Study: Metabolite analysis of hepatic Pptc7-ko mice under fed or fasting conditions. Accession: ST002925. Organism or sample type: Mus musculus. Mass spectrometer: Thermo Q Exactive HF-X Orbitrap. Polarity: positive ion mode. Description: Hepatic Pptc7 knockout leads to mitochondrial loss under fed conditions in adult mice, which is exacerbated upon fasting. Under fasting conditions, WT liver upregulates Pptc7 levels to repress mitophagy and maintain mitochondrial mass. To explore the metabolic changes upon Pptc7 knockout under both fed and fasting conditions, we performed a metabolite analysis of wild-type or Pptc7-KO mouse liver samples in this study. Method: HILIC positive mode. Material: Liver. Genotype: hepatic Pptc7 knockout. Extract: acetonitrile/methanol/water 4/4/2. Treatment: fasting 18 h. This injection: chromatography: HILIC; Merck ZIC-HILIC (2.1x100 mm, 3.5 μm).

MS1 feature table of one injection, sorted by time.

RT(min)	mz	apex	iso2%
10.71	653.1214	4.0e5	-
10.71	107.0607	3.2e5	-
10.71	234.1699	3.0e5	-
10.71	340.0810	2.9e5	-
10.72	102.0554	2.5e6	-
10.72	100.0220	1.6e6	-
10.72	131.0472	1.0e6	-
10.72	307.7375	1.0e6	-
10.72	125.0712	8.1e5	-
10.72	80.0501	7.9e5	-
10.72	146.1709	3.7e5	-
10.72	116.0167	3.2e5	-
10.72	112.0396	3.0e5	-
10.74	331.0766	1.5e6	-
10.75	346.0468	1.9e6	-
10.75	790.1040	1.5e6	-
10.75	659.1381	6.9e5	-
10.75	147.5143	5.8e5	-
10.75	242.0634	4.6e5	-
10.75	334.1856	4.5e5	-
10.75	302.0540	3.5e5	-
10.75	613.1588	3.4e5	-
10.75	561.2804	2.9e5	-
10.75	492.1071	2.8e5	-
10.76	169.0583	3.3e6	-
10.76	255.0644	4.9e5	-
10.76	230.1134	3.8e5	-
10.77	191.0402	6.7e5	-
10.77	146.9625	6.3e5	-
10.77	205.0818	6.2e5	-
10.78	275.1599	2.0e6	-
10.78	133.0738	1.4e6	-
10.78	74.0971	1.2e6	-
10.78	190.1185	8.9e5	-
10.78	185.0323	5.2e5	-
10.78	292.1752	1.6e6	-
10.78	274.2738	7.9e5	-
10.78	90.0919	5.4e5	-
10.78	241.0488	4.0e5	-
10.78	249.1556	3.6e5	-
10.78	473.2650	3.2e5	-
10.78	131.7060	3.1e5	-
10.78	665.4593	2.9e5	-
10.80	105.0427	2.2e6	-
10.80	352.0548	1.4e6	-
10.80	169.9858	1.1e6	-
10.80	721.5063	9.6e5	-
10.80	144.9822	8.4e5	-
10.80	222.0549	8.1e5	-
10.80	104.9927	7.3e5	-
10.80	146.9803	3.9e5	-
10.80	79.9903	3.6e5	-
10.80	146.0189	3.4e5	-
10.80	140.0019	3.3e5	-
10.80	150.0947	3.2e5	-
10.80	620.0991	3.1e5	-
10.80	370.0978	2.9e5	-
10.81	126.0221	2.3e6	-
10.81	87.0446	3.5e5	-
10.82	130.0611	2.1e6	-
10.82	147.0893	1.4e6	-
10.82	233.1132	1.3e6	-
10.82	218.1135	8.3e5	-
10.82	128.0820	7.3e5	-
10.82	263.1712	4.6e5	-
10.82	113.1076	3.2e5	-
10.82	474.1455	2.8e5	-
10.83	396.1683	2.9e6	-
10.83	380.1550	2.3e6	-
10.83	348.2015	1.9e6	-
10.83	381.1589	1.6e6	-
10.83	86.0606	1.1e6	-
10.83	261.1265	8.4e5	-
10.83	106.0499	7.2e5	-
10.83	318.5596	7.1e5	-
10.83	394.1525	6.2e5	-
10.83	260.0949	5.9e5	-
10.83	163.0713	5.0e5	-
10.83	261.1015	4.3e5	-
10.83	317.8182	4.1e5	-
10.83	576.0736	3.5e5	-
10.83	244.0750	3.0e5	-
10.84	347.1561	1.9e6	-
10.84	292.1212	7.6e5	-
10.84	192.0243	4.3e5	-
10.85	87.0559	4.6e5	-
10.85	766.5170	4.0e5	-
10.85	605.0170	2.9e5	-
10.85	227.0338	2.8e5	-
10.86	97.0289	1.9e6	-
10.86	809.0114	1.1e6	-
10.86	426.9914	1.0e6	-
10.86	642.0941	7.3e5	-
10.86	611.0263	7.1e5	-
10.86	567.0619	5.9e5	-
10.87	187.1077	3.5e6	-
10.87	144.1020	1.9e6	-
10.87	331.1862	1.0e6	-
10.87	247.1288	6.6e5	-
10.87	80.0501	5.6e5	-
